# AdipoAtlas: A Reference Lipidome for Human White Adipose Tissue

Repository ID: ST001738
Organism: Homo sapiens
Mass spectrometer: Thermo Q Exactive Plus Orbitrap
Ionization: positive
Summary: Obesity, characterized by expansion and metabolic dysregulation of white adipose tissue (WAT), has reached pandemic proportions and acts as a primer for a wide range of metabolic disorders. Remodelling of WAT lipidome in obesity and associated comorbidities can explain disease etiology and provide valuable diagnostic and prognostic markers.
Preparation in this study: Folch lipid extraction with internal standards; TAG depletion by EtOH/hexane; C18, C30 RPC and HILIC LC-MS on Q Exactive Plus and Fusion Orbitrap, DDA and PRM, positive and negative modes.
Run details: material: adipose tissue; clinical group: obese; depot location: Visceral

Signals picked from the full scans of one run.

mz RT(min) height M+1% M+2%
641.581 19.62 6.7e7 37 -
643.527 19.62 5.1e7 44 11
646.536 19.62 1.5e7 37 9
595.529 19.62 1.4e7 39 10
198.185 19.62 1.2e7 - -
100.076 19.62 7.5e6 - -
621.545 19.62 7.1e6 - -
339.289 19.64 4.9e7 22 3
313.273 19.64 4.1e7 17 2
551.503 19.64 3.2e7 - -
591.496 19.64 8.0e6 38 -
342.299 19.64 6.5e6 19 -
586.540 19.66 3.0e7 40 9
198.185 19.66 1.2e7 - -
214.090 19.67 2.3e8 - -
144.982 19.69 6.7e6 - -
578.587 19.72 1.4e7 42 -
158.027 19.73 1.5e7 - -
100.076 19.75 6.7e6 - -
144.982 19.80 7.0e6 7 -
198.185 19.81 1.3e7 - -
100.076 19.81 6.7e6 - -
773.652 19.84 6.4e6 49 13
158.027 19.86 1.5e7 7 -
158.027 19.90 1.5e7 - -
799.668 19.92 7.9e6 50 14
668.595 19.92 1.1e7 47 10
646.613 19.93 9.4e6 47 11
158.027 19.97 1.6e7 - -
100.076 19.99 6.8e6 - -
158.027 20.05 1.5e7 - -
813.684 20.11 9.6e7 52 15
835.666 20.11 2.4e7 51 14
100.076 20.17 6.5e6 - -
158.027 20.30 1.5e7 8 -
787.668 20.36 6.8e7 52 13
809.650 20.36 1.6e7 52 13
100.076 20.36 6.9e6 - -
158.027 20.37 1.6e7 - -
198.185 20.57 1.3e7 - -
100.076 20.57 7.4e6 - -
632.634 20.60 7.1e6 43 10
214.090 20.67 2.4e8 - -
158.027 20.67 1.7e7 - -
645.542 20.70 1.8e7 41 9
640.587 20.70 1.3e7 42 -
605.550 20.70 6.7e6 42 9
100.076 20.71 6.5e6 - -
158.027 20.77 1.5e7 - -
100.076 20.78 6.2e6 - -
606.618 20.80 9.3e6 44 11
144.982 20.81 7.1e6 - -
158.027 20.83 1.5e7 - -
801.684 20.90 1.6e7 50 14
670.610 20.90 1.2e7 49 11
648.629 20.90 8.2e6 47 10
158.027 20.96 1.6e7 - -
144.982 21.01 6.9e6 - -
214.090 21.03 2.3e8 - -
144.982 21.13 6.9e6 - -
100.076 21.24 6.7e6 - -
100.076 21.28 7.0e6 - -
144.982 21.31 6.8e6 - -
158.027 21.38 1.7e7 - -
815.699 21.39 2.5e7 52 14
837.681 21.39 8.8e6 52 15
214.090 21.42 2.3e8 - -
158.027 21.42 1.7e7 - -
214.089 21.49 2.2e8 - -
144.982 21.61 6.6e6 - -
158.027 21.69 1.7e7 - -
158.027 21.80 1.6e7 - -
158.027 21.93 1.6e7 - -
214.090 22.02 2.4e8 - -
214.090 22.05 2.3e8 - -
158.027 22.09 1.8e7 7 -
158.027 22.19 1.7e7 - -
214.090 22.22 2.5e8 - -
198.185 22.41 1.4e7 - -
686.642 22.41 7.5e6 43 12
100.076 22.41 7.5e6 - -
214.090 22.46 2.5e8 - -
158.027 22.55 1.8e7 - -
158.027 22.58 1.7e7 - -
214.090 22.70 2.5e8 - -
158.027 22.86 1.6e7 - -
158.027 22.90 1.8e7 7 1
100.076 22.98 7.0e6 - -
214.090 23.00 2.5e8 - -
766.691 23.05 1.3e7 52 14
797.662 23.05 6.7e6 52 15
792.707 23.07 1.9e7 50 13
158.027 23.09 1.8e7 - -
818.723 23.13 2.1e7 55 16
823.678 23.13 7.4e6 57 -
158.027 23.18 1.8e7 7 5
158.027 23.21 1.8e7 - -
844.738 23.24 1.3e7 58 17
100.076 23.24 6.8e6 - -
849.694 23.24 6.5e6 57 18
158.027 23.28 1.6e7 - -
870.754 23.31 1.3e7 63 18
896.770 23.31 9.6e6 65 20
100.076 23.31 7.5e6 - -
158.027 23.37 1.8e7 - -
158.027 23.48 1.7e7 - -
158.027 23.51 1.7e7 - -
825.694 23.57 8.2e6 56 16
820.738 23.61 7.3e7 54 -
794.723 23.61 4.0e7 55 -
822.745 23.63 1.1e7 - -
851.709 23.63 1.0e7 63 18
846.754 23.64 8.5e7 59 17
768.707 23.64 7.2e6 53 15
872.769 23.70 6.5e7 59 18
898.785 23.70 3.5e7 61 19
100.076 23.70 6.9e6 - -
877.725 23.75 9.6e6 55 17
158.027 23.77 1.8e7 - -
214.090 23.82 2.7e8 - -
100.076 23.88 7.0e6 - -
860.769 23.88 6.5e6 57 19
198.185 23.93 1.2e7 - -
100.076 24.01 6.4e6 - -
924.801 24.01 7.8e6 64 20
853.725 24.06 8.0e6 62 18
848.769 24.10 1.3e8 58 18
900.800 24.13 6.5e7 - -
824.760 24.13 9.0e6 - -
822.754 24.16 5.4e7 55 -
901.804 24.16 4.0e7 30 7
158.027 24.18 1.6e7 - -
874.785 24.21 1.8e8 60 19
879.740 24.22 1.2e7 - -
796.738 24.22 1.0e7 60 17
880.744 24.25 7.5e6 - -
158.027 24.33 1.8e7 - -
862.785 24.40 9.7e6 63 -
100.076 24.45 6.6e6 - -
214.090 24.51 2.9e8 - -
141.000 24.51 6.4e6 - -
158.027 24.52 2.1e7 - -
100.076 24.57 6.5e6 - -
907.771 24.60 8.6e6 64 21
100.076 24.62 6.4e6 - -
158.027 24.64 1.8e7 - -
902.816 24.67 7.4e7 63 -
905.826 24.67 1.6e7 - -
214.089 24.68 2.6e8 - -
158.027 24.68 1.8e7 - -
904.823 24.70 1.5e7 - -
906.829 24.70 8.2e6 - -
876.801 24.73 2.1e8 61 19
881.756 24.76 1.2e7 62 18
850.785 24.77 6.1e7 59 18
158.027 24.79 1.8e7 7 -
824.769 24.84 8.4e6 - -
100.076 24.84 6.5e6 - -
158.027 25.00 1.8e7 - -
214.090 25.08 2.6e8 - -
158.027 25.08 1.8e7 - -
100.076 25.11 7.0e6 - -
214.090 25.15 2.7e8 - -
158.027 25.15 1.9e7 - -
214.090 25.22 2.6e8 - -
158.027 25.27 1.8e7 - -
214.090 25.34 2.8e8 - -
158.027 25.34 2.0e7 7 -
198.185 25.38 1.3e7 - -
214.090 25.40 2.7e8 - -
904.832 25.45 1.9e7 61 20
909.787 25.45 7.3e6 63 -
215.093 25.47 3.1e7 - -
158.027 25.47 1.9e7 7 5
216.085 25.47 1.3e7 - -
878.816 25.50 1.3e7 62 20
100.076 25.70 7.1e6 - -
214.090 25.79 2.7e8 - -
214.090 25.87 2.7e8 - -
158.027 25.92 1.9e7 - -
214.090 26.00 2.7e8 - -
214.090 26.05 2.6e8 - -
214.090 26.10 2.6e8 - -
214.090 26.15 2.7e8 - -
158.027 26.15 1.9e7 7 -
158.027 26.18 1.7e7 - -
214.090 26.24 2.8e8 - -
100.076 26.27 6.3e6 - -
214.090 26.28 2.7e8 - -
214.090 26.37 2.7e8 - -
158.027 26.48 1.9e7 - -
214.090 26.55 2.7e8 - -
158.027 26.55 1.8e7 7 5
231.116 26.55 9.6e6 - -
198.185 26.64 1.4e7 - -
100.076 26.64 8.7e6 8 -
214.090 26.66 2.7e8 - -
158.027 26.74 1.9e7 - -
214.090 26.75 2.6e8 - -
158.027 26.89 1.8e7 - -
